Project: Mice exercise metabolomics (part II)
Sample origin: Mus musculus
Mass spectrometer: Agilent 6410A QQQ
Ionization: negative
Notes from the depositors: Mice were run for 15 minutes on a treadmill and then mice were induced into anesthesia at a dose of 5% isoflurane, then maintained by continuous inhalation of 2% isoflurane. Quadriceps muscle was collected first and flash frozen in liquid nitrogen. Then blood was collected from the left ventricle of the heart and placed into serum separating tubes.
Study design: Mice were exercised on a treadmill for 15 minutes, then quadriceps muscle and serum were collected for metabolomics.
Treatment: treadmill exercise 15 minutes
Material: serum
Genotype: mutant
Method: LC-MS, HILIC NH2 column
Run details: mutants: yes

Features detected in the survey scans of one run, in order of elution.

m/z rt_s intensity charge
115.079 1801 1.3e3 -
174.963 1802 8.1e2 -
744.956 1803 9.0e2 -
194.908 1804 2.6e3 -
332.920 1805 9.0e2 -
345.092 1805 7.9e2 -
271.089 1806 8.7e2 -
259.924 1806 8.3e2 -
330.924 1808 1.5e3 -
330.978 1808 1.1e3 -
173.960 1808 1.1e3 -
314.906 1808 8.8e2 -
790.538 1808 8.3e2 -
124.010 1809 1.2e3 -
265.149 1811 2.0e3 -
312.909 1811 1.9e3 -
330.920 1811 1.4e3 -
130.996 1811 8.2e2 -
327.019 1811 8.1e2 -
261.060 1812 2.7e3 1
208.074 1812 2.1e3 -
287.915 1812 1.2e3 -
234.009 1812 9.1e2 -
230.987 1812 9.1e2 -
310.905 1813 7.8e2 -
241.222 1814 8.2e2 -
248.045 1816 1.3e3 -
330.975 1816 9.2e2 -
134.899 1817 1.3e3 -
712.485 1817 8.9e2 -
271.161 1817 8.4e2 -
312.912 1820 2.0e3 -
233.929 1821 1.8e3 -
234.925 1822 1.6e3 -
174.956 1822 9.6e2 -
214.917 1822 7.8e2 -
194.909 1823 2.6e3 -
197.811 1823 1.9e3 -
134.896 1823 1.6e3 -
59.017 1823 1.3e3 -
257.928 1824 1.0e3 -
177.042 1825 9.8e2 -
314.911 1825 8.9e2 -
180.993 1825 8.4e2 -
329.097 1826 8.9e2 -
339.038 1827 1.4e3 -
288.912 1828 3.3e3 -
336.902 1828 1.5e3 1
271.086 1828 7.8e2 -
197.812 1829 1.7e3 -
644.961 1829 7.9e2 -
284.270 1829 7.7e2 -
241.219 1830 8.7e2 -
712.988 1830 7.7e2 1
171.141 1831 1.9e3 -
250.979 1831 8.7e2 -
174.960 1832 8.7e2 -
143.110 1833 1.5e3 -
177.046 1833 1.1e3 -
136.894 1833 1.0e3 -
173.961 1833 9.5e2 -
314.907 1833 8.7e2 -
287.917 1834 1.4e3 -
724.982 1834 7.7e2 -
265.151 1835 1.8e3 -
330.922 1835 1.4e3 -
234.925 1836 1.6e3 -
332.920 1837 9.3e2 -
196.906 1837 8.0e2 -
248.049 1838 1.4e3 -
230.991 1838 8.6e2 -
325.022 1841 1.8e3 -
336.904 1841 1.5e3 -
292.895 1841 1.1e3 -
345.093 1841 9.0e2 -
209.075 1842 1.0e3 -
258.924 1845 2.2e3 -
724.983 1845 8.9e2 -
271.092 1845 8.7e2 -
129.095 1845 8.6e2 -
141.020 1845 7.8e2 -
174.956 1847 7.9e2 -
339.037 1848 1.4e3 -
136.939 1849 1.2e3 -
263.055 1849 1.2e3 -
713.493 1849 8.1e2 -
726.500 1849 7.9e2 2
312.911 1850 1.8e3 -
230.987 1850 8.6e2 -
154.950 1852 3.2e3 -
274.057 1852 1.5e3 -
364.893 1853 9.7e2 -
121.034 1853 8.1e2 -
134.897 1854 1.8e3 -
258.923 1855 2.7e3 -
314.908 1855 9.1e2 -
130.996 1856 9.3e2 -
287.913 1857 1.2e3 -
280.989 1857 8.6e2 -
233.927 1858 1.8e3 -
336.901 1859 1.4e3 -
274.053 1859 1.2e3 -
330.976 1859 8.3e2 -
248.044 1861 1.3e3 -
288.912 1862 3.3e3 1
180.995 1862 9.6e2 -
174.958 1862 9.1e2 -
235.184 1863 1.5e3 -
339.041 1864 1.1e3 -
310.906 1864 8.7e2 -
256.239 1865 1.3e3 -
209.071 1865 1.2e3 -
143.110 1866 1.7e3 -
248.048 1866 1.4e3 -
330.923 1866 1.3e3 -
271.160 1867 8.9e2 -
136.895 1867 8.3e2 -
263.057 1868 1.4e3 -
234.007 1868 8.7e2 -
230.988 1868 8.1e2 -
198.959 1868 7.7e2 -
196.907 1869 8.5e2 -
713.496 1869 7.7e2 -
234.926 1870 1.6e3 -
199.174 1871 1.1e3 -
177.043 1871 1.0e3 -
274.052 1872 1.3e3 -
121.032 1872 8.4e2 -
345.092 1873 1.0e3 -
316.070 1873 8.1e2 -
261.061 1874 3.0e3 -
257.925 1874 8.1e2 -
284.269 1874 7.9e2 -
287.915 1875 1.2e3 -
176.048 1877 2.7e3 -
248.045 1877 1.5e3 -
694.959 1877 7.7e2 -
253.025 1880 8.8e2 -
121.034 1881 8.6e2 -
325.020 1882 1.3e3 -
209.069 1882 9.4e2 -
234.928 1883 1.5e3 -
265.150 1883 1.1e3 -
199.811 1883 1.0e3 -
292.898 1883 7.9e2 -
193.057 1884 2.0e3 -
274.056 1884 1.4e3 -
263.059 1884 1.3e3 -
336.904 1885 1.5e3 -
209.073 1886 1.1e3 -
271.159 1886 8.8e2 -
329.094 1886 8.1e2 -
327.017 1887 7.7e2 -
312.912 1889 1.7e3 -
292.893 1889 8.5e2 -
141.018 1889 8.4e2 -
283.268 1890 3.1e3 -
209.069 1890 9.5e2 -
129.095 1890 8.3e2 -
173.962 1891 1.1e3 -
130.997 1891 9.2e2 -
417.075 1892 1.4e3 -
287.913 1894 1.1e3 -
330.977 1895 9.7e2 -
199.171 1895 8.9e2 -
326.031 1895 7.8e2 -
248.047 1896 1.7e3 -
171.143 1896 1.5e3 -
136.940 1897 1.2e3 -
143.109 1898 1.6e3 -
199.173 1898 9.6e2 -
160.845 1900 8.9e2 -
196.904 1900 8.3e2 -
316.069 1901 8.3e2 -
312.909 1902 1.5e3 -
233.925 1902 1.5e3 -
136.938 1903 1.0e3 -
271.088 1903 1.0e3 -
230.989 1903 9.9e2 -
265.151 1904 1.4e3 -
177.045 1904 1.1e3 -
332.917 1904 8.1e2 -
212.932 1904 7.8e2 -
330.922 1905 1.5e3 -
241.220 1906 8.4e2 -
250.045 1906 7.7e2 -
177.043 1907 1.3e3 -
257.927 1907 8.9e2 -
263.060 1908 1.4e3 -
235.183 1908 1.2e3 -
234.006 1909 8.9e2 -
325.022 1910 1.7e3 -
199.808 1910 1.0e3 -
227.204 1911 1.5e3 -
162.841 1911 8.6e2 -
180.993 1911 8.2e2 -
326.031 1911 7.8e2 -
327.023 1912 7.7e2 -
330.083 1913 9.1e2 -
263.054 1914 1.4e3 -
174.955 1914 9.5e2 -
209.070 1914 9.0e2 -
341.036 1917 8.1e2 -
248.046 1918 1.8e3 -
284.267 1918 8.8e2 -
250.041 1918 7.7e2 -
287.914 1919 1.5e3 -
235.186 1919 1.0e3 -
195.813 1921 1.8e3 -
327.025 1921 8.4e2 -
214.918 1922 8.9e2 -
193.055 1923 1.8e3 -
174.958 1923 9.7e2 -
330.977 1923 9.1e2 -
121.033 1925 9.3e2 -
235.183 1926 1.3e3 -
336.901 1927 1.4e3 -
258.924 1928 2.5e3 -
339.039 1928 1.1e3 -
694.958 1928 9.0e2 -
316.064 1928 7.9e2 -
274.055 1929 1.4e3 -
235.186 1930 1.0e3 -
209.073 1930 9.7e2 -
271.089 1931 9.0e2 -
115.081 1932 1.1e3 -
225.085 1933 7.7e2 -
177.045 1934 1.3e3 -
726.502 1934 7.7e2 -
263.055 1935 1.7e3 -
199.806 1935 8.7e2 -
154.949 1936 2.6e3 -
230.990 1936 9.5e2 -
327.019 1937 8.1e2 -
280.991 1937 8.0e2 -
271.161 1938 9.1e2 -
283.266 1939 3.4e3 -
129.096 1939 8.9e2 -
314.910 1939 8.4e2 -
160.843 1939 8.2e2 -
171.141 1940 2.1e3 -
325.023 1940 1.6e3 -
234.926 1940 1.4e3 -
329.097 1940 1.0e3 -
288.914 1941 2.9e3 -
124.011 1941 9.2e2 -
272.887 1942 1.1e3 -
130.996 1943 1.0e3 -
332.920 1943 7.7e2 -
314.905 1946 7.7e2 -
250.041 1947 8.3e2 -
199.810 1948 8.0e2 -
271.159 1950 1.0e3 -
261.060 1951 3.4e3 -
136.939 1952 1.2e3 -
345.093 1952 9.5e2 -
325.023 1953 1.9e3 -
130.993 1953 1.1e3 -
197.810 1955 2.4e3 -
326.030 1955 8.7e2 -
234.924 1956 1.5e3 -
177.043 1956 1.1e3 -
280.991 1956 7.7e2 -
280.986 1957 8.3e2 -
194.907 1958 1.9e3 -
208.074 1959 2.1e3 -
134.896 1959 1.6e3 -
806.988 1960 8.4e2 -
292.896 1961 8.5e2 -
276.934 1961 8.1e2 -
230.987 1962 9.3e2 -
256.239 1963 1.4e3 -
271.087 1963 9.2e2 -
209.069 1964 1.1e3 -
130.995 1965 7.8e2 -
230.991 1967 8.8e2 -
241.222 1967 8.6e2 -
121.030 1967 7.8e2 -
265.149 1969 9.6e2 -
211.933 1971 7.9e2 -
314.908 1972 9.4e2 -
288.912 1973 2.8e3 -
417.075 1973 1.7e3 -
274.055 1973 1.7e3 -
336.901 1974 1.4e3 -
345.088 1974 9.8e2 -
288.070 1975 8.7e2 -
162.841 1975 8.7e2 -
234.006 1975 8.3e2 -
129.094 1975 8.3e2 -
280.989 1975 7.8e2 -
134.898 1976 1.8e3 -
248.046 1979 2.0e3 -
199.172 1979 9.3e2 -
332.919 1980 7.8e2 -
230.989 1984 1.2e3 -
121.033 1984 9.2e2 -
136.939 1985 9.6e2 -
329.093 1985 8.8e2 -
141.019 1986 9.8e2 -
258.924 1987 2.5e3 1
263.059 1987 1.6e3 -
211.066 1987 8.2e2 -
276.051 1989 8.4e2 -
256.236 1992 1.4e3 -
180.993 1992 9.6e2 -
208.074 1993 1.6e3 -
194.910 1994 1.6e3 -
274.053 1996 1.4e3 -
284.267 1996 8.0e2 -
271.161 1997 8.5e2 -
130.993 1998 8.6e2 -
327.018 1999 7.7e2 -
227.204 2000 1.4e3 -
341.032 2000 8.2e2 -
130.996 2001 1.1e3 -
209.068 2001 9.2e2 -
329.093 2001 8.5e2 -
272.886 2002 9.9e2 -
232.998 2002 9.6e2 -
199.173 2003 9.1e2 -
193.057 2006 2.3e3 -
171.139 2006 1.8e3 -
176.050 2007 2.0e3 -
271.158 2007 8.5e2 -
233.928 2008 1.5e3 -
230.988 2010 1.1e3 -
280.989 2011 8.1e2 -
199.806 2012 9.5e2 -
173.960 2012 8.0e2 -
345.093 2013 1.0e3 -
271.091 2013 9.7e2 -
256.239 2014 1.4e3 -
288.911 2015 2.6e3 -
365.035 2015 8.0e2 -
227.202 2016 8.5e2 -
271.088 2017 8.3e2 -
241.219 2017 8.3e2 -
312.910 2018 1.8e3 -
339.036 2018 1.5e3 1
177.044 2018 1.1e3 -
174.960 2018 9.1e2 -
177.042 2019 1.2e3 -
316.068 2019 8.7e2 -
136.938 2022 9.0e2 -
725.494 2023 8.2e2 -
327.024 2024 8.9e2 -
314.912 2025 9.1e2 -
276.053 2026 7.7e2 -
235.183 2027 1.4e3 -
227.205 2027 1.2e3 -
208.073 2028 2.0e3 -
234.925 2029 1.5e3 -
339.036 2031 1.4e3 -
345.090 2033 1.2e3 -
130.995 2033 1.1e3 -
171.139 2034 1.7e3 -
272.885 2035 1.1e3 -
330.975 2035 8.6e2 -
329.096 2035 8.3e2 -
314.908 2037 8.8e2 -
227.202 2038 1.1e3 -
225.086 2038 7.7e2 -
209.068 2040 9.6e2 -
174.957 2041 9.2e2 -
160.844 2042 8.2e2 -
248.046 2044 2.2e3 -
193.056 2045 2.3e3 -
327.021 2045 7.7e2 -
314.905 2046 8.3e2 -
345.093 2047 1.1e3 -
180.991 2047 8.4e2 -
263.057 2049 1.8e3 -
209.073 2050 9.8e2 -
280.987 2051 8.0e2 -
256.238 2053 1.4e3 -
209.068 2053 1.1e3 -
336.899 2055 9.7e2 -
199.174 2056 1.1e3 -
275.109 2056 8.7e2 -
330.976 2059 8.1e2 -
199.170 2061 1.0e3 -
330.080 2061 9.9e2 -
241.219 2061 8.1e2 -
271.088 2065 9.7e2 -
326.029 2065 8.6e2 -
180.993 2067 1.0e3 -
329.096 2067 7.7e2 -
135.972 2068 8.9e2 -
230.990 2071 1.2e3 -
330.084 2071 9.2e2 -
199.807 2075 1.0e3 -
241.219 2076 1.0e3 -
262.063 2076 8.2e2 -
160.842 2080 8.0e2 -
135.971 2081 7.8e2 -
230.991 2082 9.8e2 -
330.086 2082 7.7e2 -
256.241 2084 1.5e3 -
280.988 2086 8.6e2 -
330.974 2087 8.4e2 -
326.031 2089 9.1e2 -
232.998 2091 9.2e2 -
261.057 2092 3.2e3 -
